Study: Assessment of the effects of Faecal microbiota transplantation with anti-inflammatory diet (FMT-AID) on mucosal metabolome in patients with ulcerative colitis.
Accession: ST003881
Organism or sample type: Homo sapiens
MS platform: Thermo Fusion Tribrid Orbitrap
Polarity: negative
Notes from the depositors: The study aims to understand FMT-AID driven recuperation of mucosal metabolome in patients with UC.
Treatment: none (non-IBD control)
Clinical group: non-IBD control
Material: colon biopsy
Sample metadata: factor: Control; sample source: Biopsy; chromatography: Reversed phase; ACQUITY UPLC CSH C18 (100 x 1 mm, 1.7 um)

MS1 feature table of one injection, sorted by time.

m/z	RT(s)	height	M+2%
311.231	610	1.5e4	-
100.945	610	1.1e4	-
130.961	610	1.1e4	-
379.157	612	9.9e4	-
402.359	612	5.8e4	-
389.237	612	5.1e4	-
257.212	612	3.1e4	-
427.164	612	3.0e4	-
325.196	612	2.8e4	-
377.210	612	2.3e4	-
596.293	612	1.4e4	-
291.164	612	1.3e4	-
424.156	612	1.2e4	-
199.098	612	1.1e4	-
438.271	612	1.1e4	-
315.197	613	5.8e4	-
325.173	613	3.2e4	-
472.246	613	3.1e4	-
371.200	613	3.0e4	-
466.166	613	2.5e4	-
454.235	613	2.3e4	-
580.495	613	2.0e4	-
408.161	613	1.8e4	-
294.183	613	1.7e4	-
531.273	613	1.4e4	-
207.103	613	1.4e4	-
481.257	613	1.3e4	-
557.335	613	1.2e4	-
295.138	613	1.0e4	-
115.923	613	1.0e4	-
429.159	613	9.8e3	-
467.349	615	6.9e4	-
349.199	615	2.4e4	-
359.190	615	1.3e4	-
528.264	615	1.3e4	-
356.979	615	1.3e4	-
100.935	615	1.3e4	-
138.020	615	1.1e4	-
546.393	615	9.9e3	-
477.250	617	4.7e4	-
229.181	617	3.2e4	-
369.228	617	1.4e4	-
186.114	617	1.2e4	-
224.062	617	9.6e3	-
123.009	617	8.8e3	-
522.284	619	1.1e5	-
619.289	619	1.1e5	-
451.354	619	8.4e4	-
309.207	619	7.7e4	-
393.172	619	6.1e4	-
377.273	619	3.8e4	-
305.212	619	3.5e4	-
385.200	619	3.2e4	-
472.365	619	3.1e4	-
515.305	619	2.7e4	-
309.153	619	2.6e4	-
536.373	619	1.7e4	-
373.223	619	1.4e4	-
232.932	619	1.3e4	-
323.223	619	1.2e4	-
453.232	620	7.4e4	-
383.223	620	5.8e4	-
595.289	620	4.4e4	-
328.183	620	3.8e4	-
594.378	620	3.7e4	-
556.331	620	3.7e4	-
496.268	620	3.4e4	-
165.041	620	3.4e4	-
325.173	620	2.9e4	-
407.188	620	2.9e4	-
526.306	620	1.9e4	-
584.527	620	1.9e4	-
283.264	620	1.9e4	-
776.544	620	1.8e4	-
365.140	620	1.7e4	-
328.162	620	1.7e4	-
155.002	620	1.6e4	-
497.295	620	1.6e4	-
297.207	620	1.5e4	-
448.255	620	1.5e4	-
544.377	620	1.4e4	-
714.508	620	1.4e4	-
175.078	620	1.4e4	-
499.310	620	1.3e4	-
148.939	620	1.0e4	-
405.241	620	1.0e4	-
304.914	620	9.8e3	-
506.325	622	7.3e4	-
173.926	622	2.7e4	-
129.936	622	2.0e4	-
172.958	622	1.7e4	-
598.308	622	1.6e4	-
276.172	622	1.3e4	-
291.160	624	5.9e4	-
305.189	624	1.7e4	-
100.926	624	1.2e4	-
138.056	624	9.8e3	-
101.941	624	9.0e3	-
533.289	624	7.7e3	-
331.205	626	7.1e4	-
341.233	626	2.9e4	-
536.299	626	1.8e4	-
287.223	626	1.6e4	-
267.197	628	8.2e4	-
376.156	628	5.7e4	-
178.977	628	9.2e3	-
301.217	629	6.0e4	-
355.205	629	5.9e4	-
378.242	629	2.3e4	-
443.226	629	1.7e4	-
700.346	631	6.8e4	-
613.338	631	3.1e4	-
243.197	633	1.1e5	-
424.247	633	8.1e4	-
743.413	633	6.0e4	-
249.153	633	2.4e4	-
337.206	633	1.9e4	-
885.551	633	1.1e4	-
300.152	633	9.5e3	-
774.546	633	8.8e3	-
327.191	635	7.1e4	-
407.257	635	5.7e4	-
313.176	635	4.6e4	-
826.561	635	4.6e4	-
353.216	635	3.7e4	-
854.593	635	3.2e4	-
358.145	635	3.1e4	-
409.272	635	3.1e4	-
315.197	635	2.8e4	-
299.223	635	2.2e4	-
283.228	635	1.9e4	-
452.287	635	1.8e4	-
740.525	635	1.6e4	-
405.278	635	1.5e4	-
445.273	635	1.5e4	-
764.525	635	1.3e4	-
436.292	635	1.1e4	-
168.030	635	9.2e3	-
324.172	635	8.8e3	-
275.169	636	7.8e4	-
305.176	636	5.5e4	-
653.345	636	5.0e4	-
586.315	636	5.0e4	-
523.287	636	3.1e4	-
832.609	636	2.6e4	-
311.158	636	2.4e4	-
550.315	636	2.0e4	-
789.549	636	1.8e4	-
421.272	636	1.4e4	-
434.276	636	1.2e4	-
878.593	636	1.1e4	-
285.244	638	4.3e4	-
367.231	638	2.8e4	-
503.265	638	1.9e4	-
355.322	638	1.8e4	-
329.270	638	1.5e4	-
339.188	638	1.4e4	-
160.976	638	7.6e3	-
360.161	640	5.4e4	-
341.207	640	4.3e4	-
511.304	640	2.3e4	-
130.929	640	1.2e4	-
309.102	640	1.1e4	-
418.245	642	6.2e4	-
437.268	642	4.3e4	-
475.307	642	3.7e4	-
323.169	642	3.7e4	-
90.994	642	2.8e4	-
325.119	642	1.9e4	-
311.107	642	1.5e4	-
339.212	642	1.4e4	-
325.238	642	1.2e4	-
534.393	642	1.1e4	-
321.220	642	1.1e4	-
291.164	642	1.0e4	-
541.321	642	9.8e3	-
305.226	642	8.8e3	-
381.232	642	8.3e3	-
375.231	644	6.9e4	-
173.539	644	4.3e4	-
419.265	644	2.1e4	-
404.265	644	1.4e4	-
283.138	644	1.2e4	-
310.178	644	8.9e3	-
243.197	645	5.4e4	-
325.174	645	3.0e4	-
284.223	645	2.3e4	-
421.227	645	2.0e4	-
333.184	645	1.4e4	-
185.118	645	1.4e4	-
500.257	645	1.4e4	-
500.296	645	1.0e4	-
138.020	645	9.4e3	-
354.220	645	9.2e3	-
266.151	647	1.1e5	-
568.266	647	5.9e4	-
267.144	647	4.0e4	-
600.204	647	2.0e4	-
299.160	647	1.7e4	-
405.174	647	1.1e4	-
